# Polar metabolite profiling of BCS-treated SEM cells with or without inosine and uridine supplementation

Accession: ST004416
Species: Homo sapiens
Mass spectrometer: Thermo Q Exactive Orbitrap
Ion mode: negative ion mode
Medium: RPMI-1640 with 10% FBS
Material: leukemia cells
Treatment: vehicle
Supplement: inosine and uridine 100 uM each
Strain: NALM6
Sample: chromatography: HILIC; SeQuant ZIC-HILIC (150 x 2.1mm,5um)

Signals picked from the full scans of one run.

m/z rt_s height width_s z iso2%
790.976 161 1.2e5 9 - -
397.947 162 1.3e6 20 - -
446.971 162 7.6e5 16 - -
157.052 162 1.9e5 17 - -
243.124 162 1.3e5 10 - -
122.992 163 1.3e6 7 - -
150.003 163 5.8e5 31 - -
91.022 163 5.3e5 13 - -
109.042 163 4.9e5 6 - -
181.992 163 4.4e5 22 - -
166.055 163 3.9e5 51 - -
322.980 163 3.4e5 16 - -
98.025 163 3.0e5 37 - -
99.020 163 2.7e5 5 - -
254.698 163 2.0e5 13 - -
191.059 163 2.0e5 18 - -
337.981 163 1.9e5 13 - -
201.982 163 1.9e5 17 - -
159.068 163 1.7e5 9 - -
313.165 163 1.3e5 10 - -
338.973 163 1.1e5 13 - -
121.031 164 1.7e6 18 - -
368.966 164 2.7e5 9 - -
195.004 164 2.3e5 21 - -
237.125 164 1.5e5 12 - -
100.986 164 1.5e5 31 - -
177.998 164 1.1e5 7 - -
413.942 165 4.1e5 21 - -
260.923 165 3.4e5 12 - -
142.052 165 1.8e5 14 - -
490.880 165 1.6e5 12 - -
185.119 165 1.6e5 8 - -
384.963 165 1.5e5 9 - -
805.583 165 1.2e5 6 - -
353.049 167 6.7e5 15 - -
81.046 167 3.1e5 49 - -
462.900 167 1.6e5 5 - -
790.543 167 1.5e5 8 - -
147.021 168 6.6e5 28 - -
135.987 168 6.6e5 7 - -
